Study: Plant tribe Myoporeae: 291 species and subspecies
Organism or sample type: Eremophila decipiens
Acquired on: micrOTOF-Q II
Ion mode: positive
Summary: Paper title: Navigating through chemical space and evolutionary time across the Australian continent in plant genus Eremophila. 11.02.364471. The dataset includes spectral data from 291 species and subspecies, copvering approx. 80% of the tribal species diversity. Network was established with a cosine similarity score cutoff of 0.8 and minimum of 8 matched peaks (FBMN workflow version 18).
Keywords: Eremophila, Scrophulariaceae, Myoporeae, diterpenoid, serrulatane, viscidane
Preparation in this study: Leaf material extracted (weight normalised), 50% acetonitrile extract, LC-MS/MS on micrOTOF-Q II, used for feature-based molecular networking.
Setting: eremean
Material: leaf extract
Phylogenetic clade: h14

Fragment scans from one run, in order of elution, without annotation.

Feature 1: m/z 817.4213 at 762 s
207.065: 706
207.197: 20
208.069: 68
331.189: 252
332.195: 77
349.199: 1000
350.203: 228
351.203: 60

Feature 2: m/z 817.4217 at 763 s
207.066: 833
208.070: 91
331.188: 271
332.184: 35
349.200: 1000
349.345: 23
350.205: 207
351.208: 32

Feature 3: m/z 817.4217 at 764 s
207.065: 775
208.069: 99
331.190: 328
332.197: 41
332.285: 31
333.206: 20
349.201: 1000
349.327: 28
350.202: 229
351.213: 29
367.655: 22

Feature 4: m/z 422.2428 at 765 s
172.910: 120
177.087: 126
191.108: 141
198.105: 77
201.125: 109
213.124: 233
214.134: 102
219.067: 83
233.122: 169
267.168: 199
285.177: 162
295.181: 89
313.180: 1000
314.182: 241
327.194: 97
331.183: 196
345.199: 87
355.191: 303

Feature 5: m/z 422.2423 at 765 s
95.047: 54
185.094: 49
191.109: 94
192.106: 49
213.126: 202
215.103: 47
233.116: 125
239.131: 55
267.174: 120
285.183: 131
295.174: 132
313.179: 1000
314.184: 213
327.195: 65
331.184: 112
345.208: 99
355.192: 261
356.193: 102

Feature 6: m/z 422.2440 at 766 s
191.111: 140
201.127: 65
213.128: 170
215.110: 52
219.100: 57
233.117: 144
267.176: 138
285.183: 169
286.195: 75
295.165: 109
313.181: 1000
314.183: 224
327.197: 54
331.190: 93
345.204: 69
355.190: 301
356.184: 64
387.226: 60

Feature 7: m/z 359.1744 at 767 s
91.054: 58
93.070: 1000
95.049: 85
95.085: 80
121.064: 149
159.081: 71
189.092: 159
205.085: 104
207.104: 315
217.085: 115
217.119: 63
231.099: 167
243.097: 70
245.113: 103
271.146: 60
299.167: 81
357.167: 58
359.179: 68

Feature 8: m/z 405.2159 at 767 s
113.060: 77
177.092: 99
191.103: 344
213.128: 342
214.148: 84
221.107: 73
233.116: 106
239.153: 74
243.135: 56
255.143: 79
267.166: 137
269.104: 73
271.138: 68
285.187: 211
295.171: 75
313.178: 1000
314.189: 247
327.197: 54

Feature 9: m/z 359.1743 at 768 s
77.036: 58
91.054: 88
93.070: 1000
94.074: 53
121.064: 147
159.079: 47
187.075: 71
189.092: 76
205.086: 103
207.101: 323
217.087: 82
218.086: 48
231.100: 118
232.107: 48
245.117: 92
271.136: 102
281.153: 45
299.160: 97

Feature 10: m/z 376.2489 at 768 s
93.068: 105
191.071: 195
193.085: 86
208.163: 80
209.128: 246
260.139: 75
269.150: 100
275.178: 139
292.199: 614
293.189: 640
299.157: 82
302.182: 1000
303.191: 107
304.215: 92
347.188: 120
348.270: 83
357.163: 82
358.247: 97

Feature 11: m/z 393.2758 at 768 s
93.070: 135
121.069: 38
207.101: 114
217.086: 28
231.111: 25
245.119: 27
271.134: 46
299.166: 47
327.164: 32
345.166: 38
359.183: 110
360.188: 36
376.259: 1000
377.262: 258
378.264: 35

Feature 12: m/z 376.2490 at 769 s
93.072: 98
105.067: 46
161.111: 46
191.070: 97
208.152: 46
209.130: 306
210.112: 55
218.129: 118
219.110: 109
275.173: 123
275.222: 55
292.203: 516
293.187: 586
294.196: 165
302.187: 1000
303.187: 218
358.249: 202
359.244: 115

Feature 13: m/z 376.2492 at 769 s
126.056: 39
209.128: 290
210.127: 50
218.133: 48
219.119: 40
275.177: 81
276.177: 75
292.201: 574
293.187: 595
294.196: 84
302.186: 1000
303.189: 193
358.250: 168
359.249: 52

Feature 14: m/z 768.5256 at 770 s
376.258: 1000
377.262: 215
378.255: 43
393.285: 593
394.289: 240
395.284: 26

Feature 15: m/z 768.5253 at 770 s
376.260: 1000
377.263: 188
393.283: 693
393.422: 26
394.290: 173
395.286: 35

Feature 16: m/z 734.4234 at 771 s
153.098: 22
184.872: 24
299.174: 32
327.204: 25
355.241: 29
359.182: 1000
360.188: 201
376.264: 266
377.263: 42
377.385: 25
394.264: 46
403.695: 26
485.468: 29
569.349: 27

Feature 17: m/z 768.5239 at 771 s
376.258: 1000
377.260: 202
378.256: 23
393.285: 619
394.280: 160
395.279: 27

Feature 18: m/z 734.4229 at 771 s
153.091: 29
207.092: 46
359.184: 1000
360.183: 168
361.215: 28
376.259: 275
377.256: 57
684.290: 21

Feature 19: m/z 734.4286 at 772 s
207.101: 77
300.169: 29
356.246: 28
359.185: 1000
359.319: 31
360.187: 140
361.193: 32
361.244: 24
373.218: 23
376.259: 259
377.263: 58
387.174: 28
448.043: 38

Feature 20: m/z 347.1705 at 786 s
69.068: 155
93.071: 178
189.055: 1000
201.058: 192
203.069: 166
205.092: 168
207.067: 777
215.067: 119
219.065: 268
221.079: 134
229.085: 185
231.109: 213
235.149: 121
249.108: 126
257.114: 129
271.132: 122
313.176: 221
331.193: 129

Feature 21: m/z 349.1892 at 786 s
69.069: 188
189.055: 1000
201.057: 165
203.070: 274
205.089: 130
207.065: 942
208.069: 135
215.071: 124
219.064: 279
221.077: 119
229.086: 136
231.096: 151
231.133: 119
257.122: 195
313.176: 239
314.188: 82
331.191: 94
347.179: 90

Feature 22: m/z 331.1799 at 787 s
69.070: 446
177.057: 238
189.054: 1000
190.056: 282
201.055: 311
203.068: 485
205.093: 218
207.066: 792
215.069: 291
217.087: 339
221.081: 375
229.085: 682
231.137: 182
243.103: 303
245.114: 216
247.094: 340
257.115: 216
313.178: 569

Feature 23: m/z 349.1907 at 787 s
69.070: 103
189.055: 1000
190.056: 141
201.054: 182
203.071: 217
205.084: 72
207.065: 848
208.068: 89
215.068: 107
219.063: 238
229.086: 127
229.117: 75
231.104: 141
231.137: 94
247.095: 95
257.120: 114
313.182: 215
331.189: 136

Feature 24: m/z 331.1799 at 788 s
69.070: 356
177.054: 136
189.055: 1000
190.060: 173
201.054: 359
203.071: 403
207.064: 633
215.072: 157
217.082: 144
221.084: 279
229.088: 459
231.132: 160
243.102: 131
247.097: 255
257.119: 207
271.129: 133
313.181: 454
314.180: 162

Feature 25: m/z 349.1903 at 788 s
69.070: 95
187.040: 70
189.056: 958
190.059: 108
201.054: 249
203.070: 233
205.087: 62
207.066: 1000
208.069: 122
219.066: 229
221.081: 115
229.089: 191
231.108: 101
231.127: 116
243.096: 96
257.119: 113
313.180: 234
331.193: 128

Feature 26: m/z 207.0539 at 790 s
79.052: 126
91.058: 96
93.068: 132
103.057: 73
105.071: 507
106.071: 107
115.052: 137
118.062: 47
131.093: 62
133.068: 248
143.054: 88
144.058: 70
155.072: 46
161.059: 391
162.097: 49
187.073: 70
189.055: 1000
190.061: 96

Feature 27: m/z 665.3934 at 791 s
191.070: 353
192.074: 37
203.069: 142
205.086: 590
206.090: 62
215.145: 55
219.101: 227
231.108: 48
245.117: 73
247.131: 36
259.131: 795
260.136: 142
271.205: 64
297.181: 121
315.195: 1000
316.199: 244
593.360: 72
611.377: 82

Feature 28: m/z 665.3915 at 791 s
109.099: 39
191.071: 286
192.071: 38
203.073: 83
205.085: 521
206.087: 69
215.140: 55
219.103: 168
231.104: 51
245.118: 71
259.132: 653
260.136: 108
271.210: 53
297.185: 99
315.194: 1000
316.200: 175
593.360: 60
611.373: 57

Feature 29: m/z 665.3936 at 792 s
191.071: 338
192.072: 38
203.072: 92
205.086: 525
206.091: 69
215.141: 72
219.103: 232
231.102: 61
245.117: 47
259.134: 694
260.137: 165
271.207: 45
297.185: 101
315.195: 1000
316.199: 184
317.204: 38
593.363: 48
611.370: 48

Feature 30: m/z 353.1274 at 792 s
109.096: 31
204.069: 33
211.070: 47
212.083: 119
213.085: 46
215.078: 29
240.078: 1000
241.079: 184
242.119: 29
261.261: 33
264.104: 30
265.122: 44
266.140: 34
272.068: 35
294.117: 29
321.153: 29
325.140: 143
326.174: 62

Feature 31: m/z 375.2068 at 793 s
67.054: 192
83.050: 345
95.049: 1000
95.084: 125
119.086: 109
133.102: 120
173.129: 189
191.142: 126
192.152: 112
193.154: 112
201.129: 459
203.062: 97
219.140: 130
241.124: 105
297.188: 149
302.187: 143
315.198: 275
316.200: 125

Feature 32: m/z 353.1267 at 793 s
184.081: 38
190.099: 33
209.119: 42
211.070: 37
212.083: 131
213.099: 32
240.079: 1000
241.084: 142
246.152: 35
265.133: 60
266.127: 34
303.082: 29
313.184: 36
325.140: 155
326.152: 64

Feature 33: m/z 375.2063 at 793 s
67.054: 277
83.049: 827
95.050: 1000
95.083: 130
96.053: 128
113.096: 162
131.086: 114
133.097: 123
135.076: 112
175.153: 144
189.113: 133
191.141: 316
192.149: 113
201.128: 796
202.130: 144
241.144: 112
297.177: 119
315.195: 384

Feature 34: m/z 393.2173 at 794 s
83.048: 184
95.048: 525
95.082: 172
119.085: 298
123.117: 131
133.100: 349
141.052: 156
173.132: 206
175.150: 217
191.141: 936
192.145: 146
201.128: 543
209.157: 139
219.138: 696
251.164: 233
297.175: 476
376.261: 1000
377.261: 285

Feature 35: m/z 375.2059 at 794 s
67.054: 417
83.049: 803
95.049: 1000
95.084: 158
113.097: 167
119.086: 124
133.105: 121
173.131: 140
175.151: 114
191.143: 385
192.145: 142
201.127: 694
202.132: 118
219.131: 168
292.199: 114
297.183: 242
315.194: 580
316.194: 148

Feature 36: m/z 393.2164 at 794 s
83.047: 158
95.049: 535
113.095: 161
119.085: 204
133.100: 659
175.149: 485
191.143: 1000
192.148: 181
201.128: 871
209.149: 224
219.140: 735
237.150: 207
251.164: 203
255.158: 132
297.174: 748
315.194: 216
376.258: 955
377.265: 148

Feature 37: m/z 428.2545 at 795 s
83.048: 150
95.048: 576
95.086: 160
113.097: 605
119.084: 199
133.101: 186
175.150: 251
191.142: 721
201.127: 1000
219.137: 411
231.139: 179
237.151: 458
255.163: 184
269.194: 157
297.176: 715
298.178: 161
315.194: 457
375.219: 506

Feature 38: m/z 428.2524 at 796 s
95.049: 550
95.084: 238
113.095: 564
133.098: 319
173.131: 259
175.149: 192
191.142: 506
201.127: 1000
203.141: 171
219.139: 508
231.136: 241
237.149: 356
255.161: 249
297.178: 878
315.196: 230
333.199: 181
375.211: 470
376.218: 195

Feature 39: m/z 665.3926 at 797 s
145.066: 48
177.055: 110
189.054: 540
190.055: 71
191.070: 302
203.070: 505
204.074: 57
205.086: 144
217.086: 58
231.102: 82
245.116: 150
259.133: 220
271.205: 46
297.184: 61
315.194: 1000
316.200: 214
333.207: 286
334.210: 54

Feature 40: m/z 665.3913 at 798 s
145.065: 50
177.054: 106
189.054: 542
190.058: 54
191.070: 318
203.070: 549
204.073: 59
205.085: 112
217.085: 72
231.100: 107
245.116: 123
259.133: 230
271.205: 48
297.184: 66
315.195: 1000
316.198: 231
333.204: 300
334.208: 53

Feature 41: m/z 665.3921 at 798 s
145.065: 50
177.055: 112
189.055: 538
190.059: 53
191.070: 287
203.070: 555
204.075: 58
205.086: 101
217.085: 56
231.102: 84
245.117: 110
259.132: 227
271.204: 42
297.185: 68
315.195: 1000
316.199: 191
333.206: 302
334.210: 61

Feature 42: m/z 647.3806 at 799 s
111.117: 104
177.057: 109
189.053: 154
191.070: 1000
192.072: 185
203.073: 95
205.086: 366
206.087: 75
217.084: 69
220.120: 69
231.095: 61
245.118: 171
259.129: 215
297.190: 247
315.192: 500
316.198: 153
593.360: 111
611.360: 165

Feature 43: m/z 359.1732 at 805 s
81.069: 78
91.056: 77
93.070: 1000
94.072: 74
121.062: 127
159.078: 73
171.084: 67
189.091: 75
205.084: 157
207.101: 232
217.084: 195
231.113: 73
243.104: 74
245.117: 100
246.120: 79
271.136: 82
299.169: 69
357.169: 71

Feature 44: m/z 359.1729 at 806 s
93.070: 1000
94.073: 108
95.049: 78
95.084: 124
119.083: 77
121.064: 127
159.081: 72
161.096: 101
189.093: 134
205.082: 211
207.100: 396
217.088: 191
231.098: 178
245.123: 78
271.125: 186
281.138: 117
299.155: 100
357.173: 79

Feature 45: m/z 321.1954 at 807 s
69.070: 288
83.083: 50
95.097: 36
119.054: 33
129.067: 31
145.062: 38
147.081: 164
175.074: 110
176.079: 33
179.070: 33
191.080: 42
193.088: 1000
194.087: 165
205.080: 45
207.098: 47
231.130: 35
303.179: 45

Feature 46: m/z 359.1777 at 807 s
91.054: 80
93.072: 1000
121.065: 252
159.079: 149
161.091: 95
189.092: 99
205.086: 183
207.104: 435
217.099: 223
231.101: 105
232.109: 98
241.122: 79
244.110: 82
245.113: 193
271.129: 172
299.159: 183
357.170: 83
359.176: 81

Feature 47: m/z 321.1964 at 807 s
69.069: 389
111.116: 39
121.059: 25
145.061: 53
147.081: 50
149.096: 26
153.051: 31
173.059: 38
175.075: 183
187.082: 27
191.072: 33
191.101: 26
193.086: 1000
194.093: 124
205.086: 24
207.105: 37
219.101: 29
303.199: 30

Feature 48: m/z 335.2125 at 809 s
69.071: 112
107.051: 50
131.086: 62
145.066: 139
147.078: 111
159.081: 133
161.097: 385
175.108: 54
177.054: 157
187.074: 230
189.054: 101
191.071: 224
193.083: 174
203.073: 114
205.087: 1000
206.089: 112
219.107: 83
303.191: 63

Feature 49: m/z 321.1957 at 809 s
69.070: 393
111.117: 77
145.062: 20
147.080: 74
153.055: 30
173.059: 28
175.075: 186
176.079: 24
191.073: 38
193.086: 1000
194.091: 95
205.090: 25

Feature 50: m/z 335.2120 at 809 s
69.067: 51
133.066: 36
145.065: 42
147.077: 59
159.079: 72
161.096: 514
162.099: 88
173.058: 30
177.054: 70
187.078: 182
189.087: 52
191.072: 151
192.074: 43
193.086: 124
205.086: 1000
206.087: 136
219.101: 73
299.199: 27

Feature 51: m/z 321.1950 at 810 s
69.069: 357
70.073: 28
111.118: 41
147.080: 85
173.063: 32
175.077: 143
176.080: 23
191.071: 42
193.086: 1000
194.089: 116

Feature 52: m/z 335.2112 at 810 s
69.069: 57
121.065: 34
133.065: 61
147.080: 62
159.077: 49
161.096: 377
162.102: 55
165.055: 36
175.112: 33
177.054: 65
187.076: 178
188.079: 34
189.088: 33
191.070: 179
193.086: 121
205.086: 1000
206.090: 151
219.100: 86

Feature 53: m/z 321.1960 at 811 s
69.070: 357
70.074: 21
111.117: 51
147.081: 57
153.053: 21
173.059: 28
175.075: 170
176.077: 22
191.072: 34
193.086: 1000
194.089: 118
205.088: 27
207.100: 21

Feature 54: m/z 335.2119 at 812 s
107.050: 28
133.065: 45
147.082: 63
159.081: 30
161.097: 396
162.099: 47
165.055: 50
175.111: 37
177.053: 53
187.076: 201
189.094: 37
191.070: 149
192.074: 24
193.085: 21
201.090: 24
205.086: 1000
206.089: 151
219.101: 95

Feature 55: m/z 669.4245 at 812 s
191.070: 30
205.086: 387
206.090: 47
219.103: 26
317.211: 1000
318.214: 233
335.222: 515
336.225: 111

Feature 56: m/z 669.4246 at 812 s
191.069: 25
205.086: 377
206.090: 47
219.103: 26
317.211: 1000
318.214: 205
335.222: 526
336.225: 106

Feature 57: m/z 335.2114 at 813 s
107.052: 25
121.064: 33
133.066: 44
147.080: 63
159.079: 28
161.096: 439
162.099: 57
165.055: 49
175.114: 29
177.056: 54
187.076: 169
189.094: 40
191.071: 162
192.075: 31
201.089: 25
205.086: 1000
206.090: 120
219.102: 113

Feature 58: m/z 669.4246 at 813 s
191.070: 26
205.086: 406
206.090: 51
219.102: 30
317.211: 1000
318.215: 213
335.221: 520
336.225: 116

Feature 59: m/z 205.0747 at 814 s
91.054: 664
105.069: 665
107.050: 632
115.054: 239
119.087: 192
121.062: 309
128.063: 608
131.047: 315
131.087: 478
132.058: 343
133.065: 625
133.097: 185
144.056: 217
145.065: 245
146.075: 568
159.082: 477
161.095: 570
187.076: 1000

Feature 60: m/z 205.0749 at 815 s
91.054: 908
105.070: 622
107.049: 810
115.056: 188
119.083: 214
128.061: 499
131.050: 225
131.086: 446
132.058: 458
133.065: 598
133.097: 247
141.071: 259
144.056: 255
145.064: 520
146.074: 717
159.081: 464
161.094: 723
187.074: 1000

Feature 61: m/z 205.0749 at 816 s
91.055: 465
105.071: 519
107.048: 786
116.063: 243
119.085: 291
128.064: 431
131.050: 316
131.084: 511
132.056: 583
133.064: 733
133.097: 249
143.086: 246
144.056: 295
145.064: 272
146.072: 670
159.079: 549
161.095: 485
187.076: 1000

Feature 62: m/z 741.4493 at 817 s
189.110: 58
191.070: 103
203.076: 55
205.089: 285
245.119: 71
313.172: 64
314.173: 62
315.196: 1000
316.199: 247
317.209: 616
318.229: 123
333.200: 73
335.225: 232
335.287: 75
336.222: 65
389.235: 207
390.223: 69

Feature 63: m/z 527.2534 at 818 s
145.028: 121
177.057: 1000
178.063: 78
191.069: 175
192.079: 57
203.064: 103
205.095: 60
207.068: 78
217.083: 76
231.096: 71
232.119: 54
245.154: 66
260.175: 54
311.169: 67
315.203: 190
316.202: 130
333.200: 86

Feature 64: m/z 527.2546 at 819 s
109.101: 41
145.026: 51
149.072: 78
177.055: 1000
178.058: 179
191.070: 312
192.072: 47
203.067: 48
205.083: 152
207.065: 50
231.097: 79
245.118: 98
259.172: 56
311.152: 40
315.195: 139
321.305: 48
329.188: 64
491.234: 39

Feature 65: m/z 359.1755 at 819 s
83.092: 67
91.053: 107
93.069: 1000
94.075: 121
121.064: 161
159.085: 88
187.071: 86
189.088: 149
205.086: 154
207.103: 303
208.106: 74
217.102: 83
231.101: 97
232.110: 106
245.115: 104
271.134: 86
299.168: 102
357.178: 69

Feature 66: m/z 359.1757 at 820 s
81.068: 82
91.054: 118
93.070: 1000
121.064: 170
153.091: 100
159.080: 145
189.088: 102
205.084: 256
207.102: 403
217.088: 140
231.098: 234
232.124: 86
243.099: 139
245.117: 328
269.127: 106
271.131: 104
299.160: 94
357.172: 128

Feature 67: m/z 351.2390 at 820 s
81.070: 94
95.086: 44
107.082: 52
121.100: 79
137.139: 43
147.105: 46
159.129: 56
161.099: 191
173.139: 55
187.078: 117
189.088: 44
191.071: 149
203.078: 45
205.086: 1000
206.094: 118
219.099: 60
277.261: 52
317.205: 80

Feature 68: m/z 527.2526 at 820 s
69.067: 69
109.106: 67
145.028: 71
151.037: 52
159.079: 57
177.055: 1000
178.058: 160
191.071: 363
203.069: 88
205.087: 93
207.070: 89
217.087: 81
221.092: 56
231.102: 68
245.120: 53
315.195: 141
329.174: 85
333.199: 64

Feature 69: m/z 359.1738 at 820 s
77.038: 67
81.075: 63
91.057: 56
93.069: 1000
94.079: 59
95.084: 51
121.065: 158
159.086: 52
189.090: 124
205.084: 144
207.102: 205
217.083: 93
217.118: 64
231.101: 128
245.116: 115
271.131: 101
281.160: 71
357.210: 58

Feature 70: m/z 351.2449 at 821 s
91.062: 55
105.070: 78
107.085: 75
120.088: 48
133.096: 69
145.114: 49
157.109: 70
161.095: 276
177.058: 83
187.072: 108
189.098: 73
191.067: 228
205.086: 1000
206.090: 159
219.098: 232
259.201: 108
259.236: 54
333.200: 49

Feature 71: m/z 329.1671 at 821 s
95.086: 115
161.092: 135
177.092: 310
189.090: 195
201.097: 105
203.084: 109
215.100: 116
223.116: 109
241.122: 158
251.142: 126
268.076: 589
269.151: 281
296.069: 1000
297.068: 189
297.145: 180
311.164: 185
314.079: 517
315.084: 142

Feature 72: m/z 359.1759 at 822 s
77.037: 60
91.054: 57
93.070: 1000
95.048: 54
97.069: 61
121.063: 137
187.078: 125
189.091: 166
191.067: 57
205.091: 122
207.102: 215
208.105: 83
217.086: 121
231.107: 98
243.102: 94
245.120: 149
271.130: 96
299.160: 98

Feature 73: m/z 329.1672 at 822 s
95.087: 380
161.096: 353
177.091: 895
189.092: 506
201.091: 440
203.103: 364
215.110: 236
241.121: 410
243.138: 395
251.144: 202
268.080: 355
269.156: 759
296.068: 1000
297.071: 399
297.147: 339
311.167: 221
314.080: 501
329.169: 696

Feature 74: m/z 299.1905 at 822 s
95.048: 54
105.069: 197
135.113: 55
147.079: 182
159.081: 92
161.100: 114
162.115: 59
175.111: 164
189.128: 1000
190.129: 158
201.126: 270
201.182: 77
215.175: 83
225.126: 82
243.141: 75
266.048: 63
